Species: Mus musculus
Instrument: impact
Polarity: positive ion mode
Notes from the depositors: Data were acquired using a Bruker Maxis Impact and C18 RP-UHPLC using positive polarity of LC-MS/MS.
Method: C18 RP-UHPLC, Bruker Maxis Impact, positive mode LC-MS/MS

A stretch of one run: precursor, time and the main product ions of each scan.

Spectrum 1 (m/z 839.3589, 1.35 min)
peak_list = [(839.359, 100), (721.304, 20), (720.302, 52), (703.295, 34), (702.290, 75), (684.280, 23), (608.221, 19), (607.219, 64), (590.211, 20), (589.207, 73), (571.198, 28), (520.187, 54), (502.177, 27), (433.156, 29), (415.146, 26), (391.145, 32), (373.134, 33), (346.123, 42), (328.112, 23), (259.091, 18), (244.092, 22), (217.081, 29)]

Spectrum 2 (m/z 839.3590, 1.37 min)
peak_list = [(839.359, 100), (721.305, 22), (720.301, 57), (703.295, 33), (702.291, 78), (684.280, 26), (608.221, 22), (607.218, 71), (590.210, 21), (589.208, 86), (571.196, 34), (520.185, 59), (502.176, 29), (484.165, 20), (433.155, 30), (415.144, 30), (391.144, 35), (373.133, 39), (346.124, 55), (328.112, 26), (244.092, 26), (217.081, 38)]

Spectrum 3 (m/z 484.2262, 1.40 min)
peak_list = [(430.195, 19), (412.186, 11), (401.191, 15), (400.185, 58), (345.178, 17), (331.128, 11), (327.168, 17), (325.154, 14), (301.117, 44), (298.162, 16), (297.159, 58), (264.121, 11), (246.112, 18), (230.137, 12), (223.106, 14), (217.124, 14), (216.122, 100), (198.110, 29), (182.116, 11), (180.100, 19), (150.090, 43), (120.081, 12)]

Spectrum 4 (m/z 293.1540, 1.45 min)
peak_list = [(240.132, 4), (239.153, 4), (205.096, 6), (189.072, 14), (188.069, 100), (170.059, 13), (159.090, 20), (147.044, 12), (146.059, 65), (144.080, 22), (142.064, 4), (137.078, 5), (136.074, 92), (132.080, 14), (130.064, 12), (129.102, 38), (120.080, 16), (119.048, 30), (118.064, 19), (91.054, 21), (84.081, 16), (84.045, 5)]

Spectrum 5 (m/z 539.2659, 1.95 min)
peak_list = [(497.249, 13), (456.210, 23), (379.182, 12), (373.166, 14), (361.173, 42), (350.169, 12), (343.162, 14), (341.148, 25), (322.173, 11), (314.153, 12), (313.153, 51), (280.117, 18), (262.107, 15), (234.131, 17), (230.137, 17), (216.121, 51), (203.100, 100), (198.111, 15), (194.116, 15), (150.089, 12), (136.073, 12), (116.069, 12)]

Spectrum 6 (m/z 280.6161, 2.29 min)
peak_list = [(187.088, 5), (183.089, 6), (171.061, 4), (170.094, 6), (170.059, 40), (169.073, 5), (160.092, 8), (159.090, 43), (158.083, 9), (157.077, 6), (156.075, 87), (145.084, 4), (144.079, 19), (143.071, 5), (142.063, 9), (133.082, 5), (132.080, 39), (130.064, 33), (115.052, 7), (111.071, 5), (110.070, 100), (93.044, 5)]

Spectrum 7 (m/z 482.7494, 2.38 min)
peak_list = [(407.225, 10), (396.208, 10), (377.215, 17), (285.142, 16), (280.164, 16), (267.132, 16), (265.115, 11), (246.132, 14), (245.132, 16), (244.127, 100), (237.121, 30), (233.126, 12), (227.101, 15), (209.126, 11), (204.084, 14), (181.096, 15), (179.115, 13), (153.101, 11), (147.075, 53), (136.074, 15), (130.049, 16), (70.065, 12)]

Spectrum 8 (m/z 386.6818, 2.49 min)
peak_list = [(380.208, 6), (379.206, 26), (245.140, 8), (244.138, 58), (228.113, 13), (227.112, 99), (215.137, 8), (209.101, 16), (185.093, 9), (182.080, 8), (165.053, 17), (157.096, 10), (147.043, 8), (137.077, 9), (136.074, 100), (129.101, 10), (123.043, 9), (119.048, 13), (115.085, 5), (110.070, 9), (91.053, 6), (70.065, 10)]

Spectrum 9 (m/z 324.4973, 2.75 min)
peak_list = [(263.110, 2), (236.120, 6), (235.117, 48), (234.130, 3), (217.106, 15), (208.125, 4), (207.122, 37), (191.126, 3), (189.110, 3), (166.084, 7), (166.059, 11), (162.101, 9), (138.065, 3), (121.082, 6), (120.079, 54), (111.072, 7), (110.070, 100), (103.054, 8), (93.044, 3), (86.096, 4), (83.060, 4), (70.065, 4)]

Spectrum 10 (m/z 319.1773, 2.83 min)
peak_list = [(244.127, 4), (226.114, 6), (218.146, 4), (209.091, 4), (193.046, 3), (191.083, 5), (170.058, 18), (149.074, 5), (147.112, 4), (144.079, 10), (130.084, 6), (130.063, 10), (129.101, 36), (121.082, 8), (120.079, 100), (120.048, 4), (115.052, 4), (110.070, 9), (103.054, 17), (86.097, 3), (84.080, 11), (70.066, 3)]

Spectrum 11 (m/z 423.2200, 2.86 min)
peak_list = [(292.125, 3), (264.127, 2), (258.074, 4), (247.106, 2), (243.132, 9), (242.147, 18), (202.084, 5), (197.126, 8), (181.096, 18), (164.068, 3), (147.042, 7), (137.077, 10), (136.074, 100), (132.100, 7), (129.101, 8), (120.079, 7), (119.048, 6), (110.070, 5), (91.055, 4), (86.096, 5), (84.080, 4), (84.045, 4)]

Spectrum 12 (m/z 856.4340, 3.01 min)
peak_list = [(856.434, 100), (839.414, 5), (838.422, 6), (769.402, 10), (739.356, 9), (672.351, 10), (644.327, 6), (643.324, 16), (638.309, 9), (525.270, 7), (524.267, 25), (496.272, 11), (437.235, 6), (412.187, 5), (411.184, 25), (397.204, 6), (324.153, 5), (284.121, 5), (282.142, 5), (227.100, 5), (185.090, 17), (157.095, 16)]

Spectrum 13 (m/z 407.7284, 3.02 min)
peak_list = [(357.199, 24), (339.189, 41), (329.204, 47), (321.178, 20), (312.198, 16), (311.193, 83), (293.183, 22), (291.168, 26), (263.173, 34), (244.127, 55), (234.132, 18), (230.137, 51), (227.101, 22), (216.121, 100), (212.126, 50), (198.110, 31), (180.100, 22), (169.133, 17), (150.090, 18), (147.075, 40), (130.048, 22), (70.065, 20)]

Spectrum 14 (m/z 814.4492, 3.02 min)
peak_list = [(761.421, 9), (760.418, 18), (742.407, 7), (730.407, 8), (553.321, 5), (518.301, 10), (517.298, 31), (488.291, 6), (487.287, 20), (441.250, 10), (440.247, 41), (418.230, 7), (388.220, 5), (357.199, 6), (339.189, 6), (322.181, 5), (321.178, 26), (293.183, 12), (291.168, 11), (245.130, 12), (244.127, 100), (216.121, 5)]

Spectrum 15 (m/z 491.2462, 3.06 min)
peak_list = [(326.168, 2), (279.131, 1), (265.146, 2), (264.140, 18), (263.136, 100), (229.116, 7), (228.104, 2), (227.100, 12), (217.131, 2), (209.090, 5), (202.124, 2), (201.122, 20), (200.109, 2), (199.105, 11), (187.106, 3), (183.112, 2), (181.095, 5), (166.084, 9), (120.079, 4), (102.054, 5), (72.081, 4), (70.065, 11)]

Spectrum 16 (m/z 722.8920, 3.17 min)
peak_list = [(696.378, 3), (695.875, 3), (681.370, 2), (680.870, 2), (670.306, 2), (514.282, 2), (442.160, 2), (440.246, 4), (360.191, 3), (311.121, 2), (281.146, 2), (251.136, 2), (246.131, 2), (245.130, 14), (244.127, 100), (229.152, 11), (227.101, 5), (201.121, 2), (173.127, 3), (147.075, 16), (130.049, 2), (70.065, 2)]

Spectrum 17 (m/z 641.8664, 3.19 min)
peak_list = [(631.336, 3), (530.290, 2), (503.241, 4), (440.246, 3), (416.210, 2), (398.200, 2), (303.127, 3), (288.153, 2), (246.132, 2), (245.130, 14), (244.127, 100), (227.100, 7), (216.132, 3), (216.096, 5), (201.121, 8), (173.127, 15), (169.132, 2), (147.075, 23), (130.048, 5), (129.101, 3), (86.096, 2), (70.065, 3)]

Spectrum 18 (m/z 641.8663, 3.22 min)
peak_list = [(631.336, 3), (530.288, 2), (503.243, 4), (416.210, 2), (398.200, 2), (303.127, 3), (245.130, 14), (244.127, 100), (233.147, 2), (227.101, 7), (216.131, 4), (216.095, 5), (203.083, 3), (201.122, 8), (174.130, 2), (173.127, 16), (169.132, 3), (147.075, 24), (130.048, 5), (129.101, 4), (86.096, 5), (70.065, 4)]

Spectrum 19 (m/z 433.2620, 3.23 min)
peak_list = [(415.251, 3), (355.158, 4), (328.220, 5), (302.169, 4), (284.159, 3), (243.132, 5), (234.150, 3), (233.147, 28), (226.117, 5), (215.136, 10), (201.121, 22), (197.126, 5), (187.142, 13), (174.130, 10), (173.127, 100), (169.132, 5), (143.116, 4), (133.060, 3), (132.100, 14), (128.106, 5), (86.096, 20), (74.060, 5)]

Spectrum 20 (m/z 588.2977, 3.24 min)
peak_list = [(588.297, 23), (423.220, 3), (392.178, 10), (374.168, 11), (327.171, 12), (326.168, 60), (298.173, 4), (264.140, 19), (263.137, 100), (229.116, 3), (227.100, 3), (209.090, 24), (199.105, 4), (198.130, 9), (197.127, 72), (181.095, 18), (170.135, 11), (169.132, 92), (167.088, 3), (166.085, 30), (120.079, 8), (70.065, 11)]

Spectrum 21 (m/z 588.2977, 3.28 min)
peak_list = [(588.297, 17), (514.234, 4), (392.177, 8), (374.166, 9), (327.170, 10), (326.168, 54), (298.171, 5), (264.139, 15), (263.136, 100), (226.116, 5), (209.090, 21), (201.120, 4), (199.107, 5), (198.129, 10), (197.126, 71), (181.095, 17), (170.135, 9), (169.132, 88), (166.084, 24), (129.101, 5), (120.079, 9), (70.065, 11)]

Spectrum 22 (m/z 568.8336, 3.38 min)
peak_list = [(567.310, 3), (553.330, 4), (469.245, 10), (468.242, 39), (453.278, 2), (440.247, 5), (371.189, 3), (340.203, 5), (339.201, 23), (243.134, 5), (231.114, 13), (230.112, 100), (227.119, 6), (226.117, 38), (213.085, 17), (198.122, 8), (197.127, 3), (133.059, 8), (129.101, 10), (115.085, 4), (86.096, 3), (70.065, 8)]

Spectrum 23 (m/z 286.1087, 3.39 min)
peak_list = [(198.064, 4), (197.061, 46), (179.051, 7), (169.066, 5), (165.085, 7), (164.081, 87), (163.074, 100), (157.030, 2), (155.015, 11), (151.057, 9), (149.058, 11), (146.071, 2), (145.064, 2), (140.999, 6), (139.019, 3), (135.079, 28), (124.051, 5), (123.042, 8), (121.064, 2), (117.068, 3), (107.085, 5), (107.047, 2)]

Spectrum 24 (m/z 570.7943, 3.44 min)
peak_list = [(537.277, 19), (502.276, 22), (480.255, 15), (474.280, 13), (365.218, 15), (337.222, 25), (317.669, 21), (271.121, 9), (270.119, 68), (263.138, 13), (252.133, 12), (245.128, 28), (235.143, 46), (218.135, 13), (217.133, 83), (183.148, 13), (155.081, 23), (137.078, 10), (136.075, 100), (120.080, 14), (110.071, 26), (70.066, 12)]

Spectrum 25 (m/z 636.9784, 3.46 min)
peak_list = [(634.267, 5), (633.801, 5), (526.243, 5), (395.202, 6), (377.192, 5), (326.170, 12), (266.159, 8), (264.141, 18), (263.138, 100), (261.121, 5), (226.154, 17), (217.133, 7), (209.091, 7), (197.127, 9), (181.097, 7), (169.132, 15), (166.085, 9), (136.075, 7), (129.102, 12), (120.080, 5), (110.071, 17), (70.066, 11)]

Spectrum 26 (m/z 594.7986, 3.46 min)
peak_list = [(521.288, 29), (520.285, 100), (379.202, 38), (378.201, 24), (366.213, 30), (365.216, 31), (361.174, 48), (343.164, 36), (341.148, 28), (337.221, 46), (313.154, 74), (263.137, 35), (261.123, 27), (234.131, 56), (233.127, 52), (217.131, 37), (216.122, 68), (156.075, 94), (155.081, 25), (150.091, 28), (136.075, 41), (110.071, 31)]

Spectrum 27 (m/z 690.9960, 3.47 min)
peak_list = [(633.797, 4), (428.211, 5), (374.176, 5), (355.160, 5), (326.170, 10), (266.160, 5), (264.141, 17), (263.138, 100), (226.154, 9), (226.118, 5), (217.133, 5), (213.121, 6), (209.090, 6), (197.127, 8), (181.096, 7), (169.133, 9), (166.085, 11), (136.075, 6), (129.101, 7), (120.080, 5), (110.071, 16), (70.066, 10)]

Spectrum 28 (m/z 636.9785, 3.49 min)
peak_list = [(634.299, 6), (633.800, 5), (526.242, 8), (395.203, 8), (377.192, 7), (326.170, 11), (266.160, 12), (264.141, 18), (263.138, 100), (245.128, 6), (226.154, 15), (217.132, 9), (209.091, 7), (197.128, 8), (181.096, 7), (169.132, 15), (166.085, 9), (136.075, 7), (129.101, 12), (120.080, 6), (110.071, 27), (70.066, 13)]

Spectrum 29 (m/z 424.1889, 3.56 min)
peak_list = [(304.174, 2), (303.168, 13), (299.110, 1), (211.064, 1), (182.105, 1), (181.104, 13), (180.101, 100), (179.093, 1), (166.087, 1), (138.092, 2), (129.103, 1), (124.075, 15), (120.078, 2), (96.082, 1)]

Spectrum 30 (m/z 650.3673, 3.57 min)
peak_list = [(582.330, 3), (581.328, 10), (567.313, 3), (469.248, 6), (468.244, 22), (391.233, 7), (339.201, 12), (329.182, 3), (292.165, 6), (256.165, 5), (243.136, 3), (231.115, 12), (230.113, 100), (226.118, 20), (213.086, 15), (198.123, 4), (197.128, 3), (136.074, 3), (133.060, 7), (129.102, 11), (86.096, 3), (70.066, 6)]

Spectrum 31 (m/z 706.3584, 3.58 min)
peak_list = [(706.358, 100), (584.805, 34), (541.279, 33), (470.242, 57), (365.182, 32), (347.171, 37), (342.184, 69), (339.201, 58), (326.170, 37), (297.145, 31), (279.133, 60), (269.149, 40), (251.138, 44), (249.123, 54), (229.099, 48), (227.102, 41), (221.127, 64), (217.131, 54), (216.122, 45), (201.105, 33), (183.149, 31), (166.085, 35)]

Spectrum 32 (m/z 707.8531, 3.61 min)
peak_list = [(681.849, 39), (681.347, 60), (666.844, 35), (666.335, 47), (634.332, 100), (326.171, 46), (321.181, 35), (311.196, 50), (297.144, 37), (293.186, 48), (279.134, 62), (270.119, 47), (269.148, 41), (263.176, 39), (251.139, 58), (249.124, 72), (245.128, 55), (230.139, 43), (227.103, 54), (221.128, 77), (217.133, 76), (216.123, 69)]

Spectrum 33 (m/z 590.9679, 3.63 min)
peak_list = [(467.202, 6), (389.191, 8), (370.149, 6), (326.174, 13), (264.145, 19), (263.142, 100), (246.136, 6), (245.132, 9), (240.137, 7), (239.106, 15), (226.157, 20), (217.136, 12), (211.110, 8), (197.131, 12), (181.099, 8), (169.135, 18), (166.088, 9), (136.077, 11), (129.103, 19), (120.082, 11), (84.082, 9), (70.067, 15)]

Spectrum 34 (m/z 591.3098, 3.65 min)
peak_list = [(467.208, 6), (389.197, 6), (370.153, 7), (326.179, 13), (264.149, 19), (263.145, 100), (261.129, 6), (245.135, 11), (239.108, 15), (226.160, 25), (217.139, 13), (211.113, 9), (209.097, 7), (197.133, 12), (181.101, 9), (169.137, 23), (166.090, 10), (136.079, 14), (129.105, 16), (120.083, 13), (84.083, 11), (70.068, 18)]

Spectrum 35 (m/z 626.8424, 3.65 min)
peak_list = [(585.321, 31), (584.821, 37), (471.236, 22), (351.212, 42), (326.179, 50), (279.141, 25), (270.126, 41), (269.156, 38), (251.145, 25), (249.130, 39), (245.134, 61), (227.108, 71), (221.134, 58), (217.138, 100), (216.128, 60), (213.165, 44), (204.139, 46), (199.113, 22), (185.169, 54), (150.094, 22), (136.079, 82), (120.083, 49)]

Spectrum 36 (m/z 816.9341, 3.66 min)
peak_list = [(732.881, 45), (732.381, 83), (731.880, 91), (649.840, 18), (649.338, 25), (614.319, 29), (613.819, 41), (601.818, 19), (575.334, 18), (493.244, 16), (483.757, 17), (444.717, 16), (365.191, 20), (347.180, 21), (268.172, 16), (261.130, 48), (237.129, 18), (234.137, 15), (233.134, 100), (171.117, 19), (166.090, 33), (143.121, 46)]

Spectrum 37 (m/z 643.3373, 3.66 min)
peak_list = [(625.327, 5), (499.268, 5), (481.258, 7), (451.246, 5), (380.199, 7), (343.173, 5), (326.178, 7), (325.163, 8), (277.162, 11), (264.142, 19), (263.145, 100), (226.160, 7), (217.138, 5), (209.097, 8), (197.133, 5), (181.102, 6), (169.138, 8), (166.090, 10), (136.079, 6), (129.105, 5), (120.083, 9), (70.068, 9)]

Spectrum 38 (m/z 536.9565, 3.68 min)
peak_list = [(397.217, 10), (389.195, 23), (371.185, 11), (326.180, 14), (284.131, 21), (264.148, 17), (263.145, 100), (245.134, 16), (240.140, 18), (226.161, 43), (217.139, 23), (197.133, 17), (186.128, 21), (181.137, 9), (181.102, 11), (169.137, 33), (166.090, 11), (136.079, 25), (129.105, 47), (120.083, 21), (84.083, 24), (70.068, 25)]

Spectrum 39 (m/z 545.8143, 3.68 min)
peak_list = [(473.251, 13), (461.260, 13), (460.758, 19), (450.283, 19), (374.180, 16), (352.215, 12), (351.212, 47), (338.695, 13), (327.183, 12), (326.179, 51), (245.134, 38), (227.108, 97), (218.142, 15), (217.139, 100), (204.140, 37), (199.112, 36), (171.117, 12), (147.116, 13), (143.121, 30), (129.105, 14), (120.084, 43), (70.067, 18)]

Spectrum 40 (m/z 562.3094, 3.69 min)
peak_list = [(537.303, 9), (536.299, 29), (518.289, 7), (389.228, 14), (373.232, 15), (326.179, 16), (320.168, 6), (264.148, 16), (263.145, 100), (261.130, 6), (245.134, 10), (226.160, 34), (217.138, 13), (209.097, 8), (197.133, 11), (181.102, 10), (169.137, 11), (166.090, 12), (136.079, 8), (129.105, 17), (120.084, 38), (70.068, 17)]

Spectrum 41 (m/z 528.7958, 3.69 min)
peak_list = [(496.289, 11), (468.293, 6), (398.221, 9), (397.218, 37), (369.223, 23), (300.163, 6), (285.134, 16), (284.131, 100), (256.136, 14), (229.160, 8), (219.139, 23), (214.124, 8), (201.128, 6), (187.131, 6), (186.128, 59), (173.132, 8), (169.101, 15), (155.085, 35), (141.106, 18), (132.105, 19), (127.089, 17), (86.099, 8)]

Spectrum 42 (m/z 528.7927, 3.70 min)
peak_list = [(496.286, 11), (468.291, 6), (398.219, 8), (397.216, 39), (370.224, 5), (369.221, 23), (300.161, 6), (285.132, 14), (284.130, 100), (256.134, 15), (219.138, 24), (214.123, 8), (201.127, 6), (187.130, 7), (186.127, 64), (173.132, 9), (169.100, 14), (155.084, 35), (141.105, 18), (132.104, 20), (127.089, 15), (86.099, 8)]

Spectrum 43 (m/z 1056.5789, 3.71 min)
peak_list = [(1056.579, 100), (925.481, 8), (845.468, 10), (844.466, 39), (843.463, 95), (839.450, 6), (838.447, 13), (712.366, 7), (710.405, 7), (709.402, 18), (626.335, 6), (625.331, 19), (611.334, 6), (610.332, 18), (497.288, 5), (497.247, 7), (496.286, 24), (468.291, 4), (398.219, 7), (397.216, 35), (369.221, 9), (284.130, 23)]

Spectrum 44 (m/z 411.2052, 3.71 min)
peak_list = [(344.132, 10), (339.209, 16), (247.078, 11), (242.156, 7), (228.173, 9), (219.085, 38), (211.148, 23), (184.154, 12), (183.152, 68), (171.079, 69), (166.089, 43), (159.061, 9), (155.084, 10), (153.069, 12), (126.058, 7), (121.086, 11), (120.083, 100), (104.054, 7), (101.073, 7), (86.099, 9), (84.046, 11), (70.067, 12)]

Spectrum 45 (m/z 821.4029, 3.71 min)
peak_list = [(821.401, 11), (657.322, 10), (656.319, 26), (585.280, 16), (576.331, 27), (575.330, 78), (457.220, 15), (410.247, 30), (365.189, 35), (361.202, 11), (360.198, 55), (347.178, 28), (344.134, 43), (340.212, 20), (339.209, 100), (247.079, 26), (228.175, 12), (219.084, 15), (211.148, 31), (200.106, 14), (183.153, 43), (166.089, 23)]

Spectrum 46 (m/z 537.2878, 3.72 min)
peak_list = [(496.286, 14), (398.220, 10), (397.216, 43), (369.220, 25), (285.132, 15), (284.130, 100), (263.143, 20), (256.135, 12), (219.139, 31), (214.123, 16), (201.128, 10), (187.130, 10), (186.127, 94), (173.131, 10), (169.100, 22), (155.084, 31), (141.105, 27), (136.078, 11), (132.104, 25), (129.104, 14), (127.089, 18), (120.083, 21)]

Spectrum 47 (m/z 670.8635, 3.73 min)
peak_list = [(635.343, 29), (634.340, 76), (537.286, 12), (521.770, 8), (521.269, 12), (502.284, 15), (480.263, 11), (474.289, 9), (439.736, 10), (365.224, 11), (337.229, 16), (301.199, 10), (300.196, 52), (270.123, 35), (245.132, 12), (235.147, 9), (217.137, 20), (202.129, 11), (201.126, 100), (173.131, 64), (136.077, 21), (110.073, 9)]

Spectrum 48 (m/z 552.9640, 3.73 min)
peak_list = [(500.283, 13), (470.271, 28), (359.201, 15), (341.191, 18), (339.176, 14), (326.175, 12), (323.200, 15), (311.180, 64), (264.127, 47), (247.148, 19), (245.132, 13), (228.105, 13), (227.105, 32), (219.152, 50), (217.137, 24), (212.131, 13), (199.110, 17), (198.093, 15), (169.099, 17), (141.104, 14), (129.104, 20), (120.082, 100)]

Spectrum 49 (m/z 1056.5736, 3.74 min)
peak_list = [(1056.573, 87), (925.475, 7), (845.464, 11), (844.462, 41), (843.458, 100), (839.446, 6), (838.442, 14), (712.363, 7), (710.402, 7), (709.398, 19), (626.331, 7), (625.329, 21), (611.332, 6), (610.328, 20), (497.285, 6), (497.245, 8), (496.283, 28), (468.288, 5), (398.216, 8), (397.214, 43), (369.219, 11), (284.128, 31)]

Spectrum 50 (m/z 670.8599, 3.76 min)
peak_list = [(635.340, 25), (634.337, 69), (537.283, 11), (521.267, 10), (502.281, 14), (480.261, 11), (474.287, 8), (439.734, 7), (365.222, 12), (337.227, 17), (301.198, 8), (300.194, 45), (270.122, 37), (245.131, 12), (235.146, 8), (217.136, 21), (202.128, 12), (201.125, 100), (173.130, 67), (155.083, 8), (136.077, 21), (110.072, 10)]

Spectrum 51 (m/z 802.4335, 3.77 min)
peak_list = [(800.379, 31), (790.392, 28), (782.368, 25), (765.361, 28), (764.358, 61), (747.349, 47), (746.347, 100), (737.387, 30), (736.885, 34), (717.340, 24), (716.336, 56), (623.821, 20), (623.321, 26), (445.235, 23), (436.234, 72), (408.239, 19), (395.699, 27), (279.137, 29), (266.127, 20), (264.125, 24), (244.095, 24), (228.136, 21)]

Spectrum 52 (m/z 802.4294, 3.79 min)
peak_list = [(800.376, 30), (790.389, 25), (782.365, 22), (765.357, 25), (764.353, 55), (747.346, 46), (746.343, 100), (737.382, 23), (736.883, 23), (717.335, 24), (716.332, 51), (623.318, 20), (482.194, 20), (452.184, 18), (445.232, 21), (436.233, 65), (395.697, 23), (325.157, 18), (266.126, 21), (264.124, 27), (244.094, 24), (228.135, 16)]

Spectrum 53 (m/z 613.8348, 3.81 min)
peak_list = [(521.293, 29), (520.290, 89), (464.242, 7), (423.237, 20), (382.710, 7), (366.217, 22), (365.220, 27), (338.227, 7), (337.225, 32), (300.193, 37), (252.135, 12), (245.130, 14), (235.145, 9), (217.134, 22), (202.127, 11), (201.124, 100), (183.150, 12), (174.132, 8), (173.129, 88), (156.077, 44), (155.082, 17), (136.076, 26)]

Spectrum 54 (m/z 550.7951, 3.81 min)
peak_list = [(399.205, 12), (366.224, 5), (365.219, 26), (338.228, 9), (337.225, 43), (263.139, 10), (252.135, 18), (245.130, 17), (240.172, 9), (235.145, 21), (231.117, 12), (230.114, 100), (217.134, 24), (215.140, 4), (213.088, 19), (201.124, 5), (183.149, 25), (173.128, 11), (155.082, 30), (136.076, 34), (133.061, 8), (70.066, 14)]

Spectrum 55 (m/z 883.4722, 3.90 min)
peak_list = [(883.471, 12), (816.438, 6), (734.375, 9), (733.879, 6), (653.344, 6), (652.845, 12), (652.345, 8), (463.257, 12), (341.184, 7), (301.196, 10), (300.193, 66), (263.139, 7), (245.131, 19), (244.130, 100), (235.145, 6), (227.103, 5), (217.135, 10), (202.126, 7), (201.124, 62), (173.129, 19), (147.077, 10), (136.076, 10)]

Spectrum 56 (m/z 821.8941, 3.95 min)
peak_list = [(714.388, 6), (588.306, 5), (392.185, 6), (387.124, 5), (374.172, 5), (369.114, 7), (359.129, 8), (341.117, 5), (339.103, 5), (326.172, 5), (311.109, 7), (264.143, 18), (263.140, 100), (261.091, 5), (259.130, 5), (245.129, 8), (233.096, 11), (226.156, 9), (217.134, 11), (209.093, 6), (185.093, 5), (166.087, 9)]

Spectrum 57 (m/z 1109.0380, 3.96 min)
peak_list = [(1109.037, 59), (1007.499, 6), (952.465, 11), (951.966, 20), (951.466, 32), (950.964, 34), (845.913, 9), (845.417, 13), (737.387, 8), (546.276, 12), (527.247, 8), (462.269, 14), (422.241, 14), (416.239, 23), (415.236, 100), (318.182, 9), (316.152, 11), (309.158, 7), (212.104, 44), (211.144, 29), (184.109, 7), (183.150, 17)]

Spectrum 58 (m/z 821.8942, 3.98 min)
peak_list = [(795.382, 6), (779.873, 6), (714.385, 8), (633.341, 6), (392.186, 7), (377.141, 6), (369.113, 9), (360.193, 9), (359.130, 10), (341.118, 9), (339.102, 10), (326.171, 7), (311.110, 13), (264.143, 17), (263.140, 100), (246.098, 7), (245.130, 13), (233.096, 9), (226.155, 13), (217.135, 13), (166.088, 9), (120.081, 7)]

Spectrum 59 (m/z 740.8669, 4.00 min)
peak_list = [(715.391, 6), (714.386, 15), (633.344, 8), (611.326, 7), (610.825, 9), (588.307, 5), (389.220, 10), (326.173, 9), (264.143, 18), (263.140, 100), (261.092, 10), (245.130, 14), (233.097, 24), (226.156, 27), (217.135, 26), (209.093, 6), (185.093, 14), (167.083, 8), (166.087, 10), (129.103, 5), (120.081, 4), (70.066, 7)]

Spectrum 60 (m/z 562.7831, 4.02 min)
peak_list = [(523.257, 14), (493.244, 10), (472.232, 9), (471.226, 24), (346.177, 9), (342.183, 8), (326.173, 12), (315.155, 8), (297.146, 9), (279.136, 28), (261.127, 8), (251.139, 13), (249.125, 24), (245.130, 23), (227.105, 20), (223.109, 33), (221.128, 11), (217.133, 19), (216.127, 8), (199.109, 13), (121.085, 12), (120.081, 100)]

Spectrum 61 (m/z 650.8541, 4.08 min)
peak_list = [(609.342, 9), (594.327, 13), (581.347, 5), (399.205, 7), (366.223, 5), (365.220, 23), (338.228, 8), (337.225, 33), (300.193, 26), (252.135, 11), (245.129, 9), (231.117, 13), (230.115, 100), (217.134, 8), (213.088, 14), (201.124, 42), (183.150, 12), (173.129, 26), (155.082, 13), (136.076, 7), (133.061, 6), (70.067, 7)]

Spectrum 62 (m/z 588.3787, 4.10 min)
peak_list = [(588.379, 1), (471.300, 1), (469.260, 3), (468.252, 6), (467.243, 5), (466.236, 7), (358.214, 2), (345.176, 1), (344.173, 29), (343.167, 100), (245.130, 4), (217.135, 3), (211.145, 2), (183.150, 2), (120.082, 1)]

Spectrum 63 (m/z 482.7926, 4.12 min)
peak_list = [(472.259, 20), (442.245, 13), (377.183, 24), (376.200, 9), (359.173, 35), (349.190, 25), (341.163, 10), (331.178, 25), (329.162, 16), (313.168, 10), (301.168, 18), (251.151, 19), (241.118, 11), (235.127, 8), (234.124, 52), (230.141, 21), (229.155, 100), (221.141, 11), (194.119, 15), (183.149, 12), (110.071, 12), (70.066, 16)]
